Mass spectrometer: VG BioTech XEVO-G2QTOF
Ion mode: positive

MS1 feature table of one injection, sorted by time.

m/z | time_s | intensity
161.967 | 854 | 1.2e2
258.881 | 854 | 1.3e2
164.945 | 855 | 1.6e2
145.932 | 856 | 3.0e2
171.148 | 856 | 1.4e2
128.970 | 856 | 1.1e2
96.960 | 856 | 2.0e2
145.955 | 857 | 1.7e2
100.930 | 857 | 1.6e2
182.959 | 858 | 1.7e2
187.970 | 858 | 1.1e2
184.984 | 858 | 2.6e2
96.963 | 858 | 1.8e2
275.892 | 858 | 1.4e2
89.940 | 858 | 1.3e2
171.145 | 858 | 1.2e2
128.948 | 858 | 5.0e2
156.964 | 858 | 2.0e2
149.935 | 858 | 1.9e2
142.957 | 859 | 2.0e2
153.128 | 859 | 1.2e2
186.979 | 859 | 1.2e2
182.966 | 859 | 1.4e2
146.942 | 860 | 1.4e2
154.968 | 860 | 1.6e2
145.955 | 860 | 1.5e2
154.989 | 860 | 1.2e2
131.964 | 860 | 1.2e2
107.949 | 862 | 3.3e2
182.962 | 862 | 1.1e2
112.954 | 862 | 1.1e2
159.970 | 862 | 3.5e2
136.951 | 862 | 2.0e2
186.981 | 862 | 1.5e2
145.952 | 863 | 1.2e2
146.937 | 863 | 3.7e2
187.960 | 863 | 2.2e2
184.988 | 863 | 2.0e2
158.002 | 864 | 1.6e2
164.941 | 864 | 1.5e2
303.885 | 864 | 1.1e2
143.957 | 864 | 3.9e2
96.959 | 864 | 1.8e2
126.954 | 864 | 1.7e2
169.978 | 864 | 1.2e2
182.957 | 864 | 1.2e2
154.966 | 865 | 1.7e2
140.998 | 865 | 1.2e2
96.962 | 866 | 2.2e2
126.957 | 866 | 1.4e2
184.982 | 867 | 2.0e2
164.942 | 867 | 1.7e2
142.960 | 867 | 3.6e2
145.931 | 867 | 2.6e2
186.977 | 867 | 1.4e2
171.994 | 868 | 1.2e2
114.964 | 868 | 1.2e2
116.944 | 868 | 1.1e2
145.954 | 869 | 2.1e2
140.996 | 871 | 1.2e2
258.883 | 872 | 1.4e2
159.971 | 872 | 4.2e2
187.958 | 872 | 1.5e2
164.948 | 872 | 1.5e2
143.954 | 872 | 1.4e2
161.972 | 872 | 1.3e2
182.984 | 872 | 4.6e2
159.968 | 872 | 4.0e2
130.957 | 873 | 1.9e2
158.002 | 873 | 1.2e2
184.984 | 873 | 1.9e2
100.928 | 874 | 1.6e2
159.955 | 874 | 1.1e2
184.988 | 874 | 1.7e2
107.953 | 874 | 1.6e2
96.960 | 874 | 2.9e2
146.938 | 875 | 2.3e2
142.956 | 875 | 1.4e2
171.994 | 875 | 1.1e2
139.962 | 876 | 3.2e2
161.972 | 876 | 1.2e2
258.889 | 876 | 1.5e2
97.968 | 877 | 3.3e2
142.962 | 877 | 3.9e2
184.984 | 877 | 2.1e2
136.953 | 877 | 1.4e2
126.956 | 877 | 1.1e2
139.959 | 878 | 1.6e2
156.965 | 878 | 1.9e2
107.952 | 879 | 2.8e2
154.967 | 879 | 1.3e2
258.884 | 880 | 1.4e2
142.958 | 880 | 1.9e2
89.940 | 880 | 1.5e2
116.947 | 881 | 1.1e2
145.954 | 881 | 2.4e2
163.944 | 881 | 3.3e2
100.929 | 881 | 1.1e2
97.965 | 882 | 1.6e2
146.937 | 882 | 2.1e2
136.954 | 882 | 1.6e2
182.961 | 882 | 1.4e2
128.970 | 883 | 1.7e2
187.957 | 883 | 1.5e2
161.967 | 883 | 1.2e2
113.960 | 884 | 4.8e2
164.946 | 884 | 1.6e2
159.967 | 884 | 4.4e2
169.976 | 885 | 1.7e2
156.971 | 885 | 1.2e2
97.968 | 885 | 3.2e2
171.997 | 885 | 1.3e2
112.954 | 885 | 1.1e2
171.989 | 886 | 1.2e2
145.928 | 886 | 3.9e2
130.007 | 886 | 1.2e2
131.927 | 887 | 1.2e2
118.939 | 887 | 3.0e2
142.961 | 887 | 3.0e2
184.987 | 887 | 1.8e2
117.931 | 889 | 3.0e2
136.952 | 889 | 2.0e2
147.931 | 889 | 1.2e2
143.960 | 890 | 3.9e2
184.982 | 890 | 1.8e2
146.935 | 890 | 1.7e2
96.963 | 890 | 1.3e2
164.947 | 891 | 1.7e2
171.992 | 892 | 1.3e2
182.957 | 892 | 1.3e2
159.960 | 893 | 2.2e2
96.959 | 893 | 2.4e2
184.979 | 893 | 1.6e2
241.880 | 893 | 1.2e2
136.949 | 894 | 1.3e2
145.953 | 894 | 1.2e2
303.875 | 894 | 1.1e2
156.964 | 894 | 1.6e2
163.942 | 894 | 4.2e2
146.939 | 894 | 1.6e2
142.962 | 895 | 2.2e2
96.963 | 896 | 1.9e2
262.860 | 896 | 1.1e2
186.982 | 896 | 1.2e2
